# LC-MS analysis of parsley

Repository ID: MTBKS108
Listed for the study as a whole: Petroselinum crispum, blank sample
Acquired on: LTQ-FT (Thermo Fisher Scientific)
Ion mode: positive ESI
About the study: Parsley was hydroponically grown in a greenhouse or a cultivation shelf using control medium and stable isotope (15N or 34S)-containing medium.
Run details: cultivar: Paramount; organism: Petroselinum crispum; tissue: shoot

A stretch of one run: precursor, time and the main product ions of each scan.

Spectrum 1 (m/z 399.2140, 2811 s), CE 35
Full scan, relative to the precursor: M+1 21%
{"moz": [179.1738, 191.1097, 237.2775, 254.2264, 274.2773, 277.1238, 279.2670, 280.2693, 293.1099, 302.8079, 316.9077, 326.3779, 335.7526, 339.0251, 353.4271, 356.4366, 357.2111, 358.1716, 363.3558, 366.1358, 367.2949, 369.2313, 371.0732, 372.1522, 381.2052, 382.2259, 382.9223, 390.3906], "h": [15.5, 8.8, 100.0, 7.8, 8.4, 5.8, 10.2, 7.0, 12.4, 15.1, 7.0, 7.6, 6.7, 9.6, 9.0, 17.8, 10.7, 4.7, 13.7, 5.6, 14.2, 13.5, 11.4, 7.9, 71.5, 10.6, 10.4, 12.7]}

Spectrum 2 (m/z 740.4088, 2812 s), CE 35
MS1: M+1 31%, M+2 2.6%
{"moz": [234.9858, 236.0560, 247.0628, 249.0473, 279.0146, 279.9632, 293.1075, 323.0358, 334.9915, 335.8541, 337.0054, 367.1146, 368.0211, 378.8265, 381.1038, 411.0800, 510.9855, 579.2557, 598.9156, 599.9588, 643.0471, 646.1146, 660.0984, 686.3820, 687.1340, 687.9984, 722.3642, 723.3350], "h": [10.2, 5.3, 4.8, 7.4, 9.5, 4.3, 6.3, 6.3, 5.3, 4.1, 6.1, 6.2, 3.8, 4.0, 6.1, 3.4, 3.6, 4.0, 4.5, 4.3, 4.7, 4.1, 5.6, 8.4, 64.2, 100.0, 5.6, 13.7]}

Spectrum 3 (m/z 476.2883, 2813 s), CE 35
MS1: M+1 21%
{"moz": [146.9930, 191.0222, 235.1172, 278.9036, 322.8607, 399.0002, 441.0138, 458.1344, 459.2532], "h": [3.5, 3.8, 6.1, 3.6, 4.4, 2.5, 100.0, 2.1, 2.3]}

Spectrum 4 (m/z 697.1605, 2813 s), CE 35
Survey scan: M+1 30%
{"moz": [302.0522, 317.1424, 318.1201, 479.0641, 521.1266, 565.0587, 566.0783, 611.1099, 612.1445, 679.1186], "h": [6.0, 100.0, 14.0, 3.7, 4.3, 33.0, 7.0, 9.7, 2.3, 2.2]}

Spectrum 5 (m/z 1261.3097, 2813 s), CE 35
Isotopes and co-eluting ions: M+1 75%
{"moz": [868.3624], "h": [100.0]}

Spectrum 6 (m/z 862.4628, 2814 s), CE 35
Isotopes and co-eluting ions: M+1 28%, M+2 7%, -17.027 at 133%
{"moz": [287.1148, 380.4460, 523.4956, 524.1828, 564.0973, 611.0344, 612.4175, 614.2372, 636.0860, 638.6153, 652.2133, 654.0736, 670.6402, 682.1193, 686.7774, 700.5766, 731.4188, 740.5582, 751.1972, 774.7260, 805.4982, 818.7289, 834.3134, 844.3426, 845.2240], "h": [18.2, 14.8, 39.7, 19.1, 22.4, 12.5, 11.4, 13.6, 10.3, 22.8, 30.6, 10.3, 22.8, 20.6, 15.9, 100.0, 22.7, 17.1, 39.4, 25.0, 19.3, 15.9, 34.0, 32.6, 45.1]}

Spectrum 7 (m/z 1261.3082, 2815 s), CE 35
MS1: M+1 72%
{"moz": [1084.8928, 1225.1177], "h": [72.2, 100.0]}

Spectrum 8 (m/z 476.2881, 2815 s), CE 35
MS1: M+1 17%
{"moz": [147.0202, 191.0508, 223.0662, 235.0365, 279.0206, 323.1255, 398.8637, 441.2406, 458.4810, 459.3590], "h": [4.0, 5.5, 3.2, 7.7, 6.0, 4.9, 4.7, 100.0, 2.1, 2.7]}

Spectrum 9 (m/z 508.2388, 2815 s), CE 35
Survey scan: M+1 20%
{"moz": [158.9975, 228.8816, 255.1229, 258.9028, 270.8567, 294.3529, 315.1483, 318.0636, 318.9520, 321.1979, 326.1586, 328.1707, 356.1212, 358.9839, 376.1981, 378.9618, 392.4182, 398.2786, 414.0839, 445.1800, 449.4724, 451.3761, 454.8812, 475.3040, 480.8600, 490.1892, 491.0910, 498.9221], "h": [8.9, 10.3, 6.9, 13.3, 8.3, 16.3, 6.5, 8.6, 13.5, 8.3, 9.6, 6.9, 11.7, 8.5, 13.5, 14.4, 7.6, 6.2, 5.5, 7.6, 38.6, 8.3, 16.9, 8.9, 38.6, 100.0, 28.9, 6.9]}

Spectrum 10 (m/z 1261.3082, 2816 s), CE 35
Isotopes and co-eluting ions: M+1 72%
{"moz": [1117.8900, 1199.2249], "h": [100.0, 64.1]}

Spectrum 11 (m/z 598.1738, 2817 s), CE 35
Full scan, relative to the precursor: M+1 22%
{"moz": [286.0262, 287.1436, 301.0935, 302.0576, 303.1252, 304.2166, 436.2742, 463.1185, 464.1066, 465.2630, 466.1211, 580.3141], "h": [2.5, 2.1, 58.5, 100.0, 72.7, 58.7, 3.4, 5.1, 19.5, 25.4, 55.4, 2.1]}

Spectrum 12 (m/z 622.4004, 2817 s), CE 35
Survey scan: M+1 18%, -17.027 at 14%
{"moz": [214.1964, 304.1561, 309.1859, 313.2930, 412.3284, 424.3835, 452.2531, 464.4424, 478.5564, 537.0378, 549.1244, 577.3245, 586.1382, 592.1970, 604.2369, 605.3213, 607.3181, 608.3301], "h": [6.1, 10.6, 3.9, 11.2, 3.2, 5.4, 6.4, 9.0, 5.6, 9.9, 2.7, 3.4, 5.9, 5.8, 100.0, 18.9, 3.9, 3.4]}
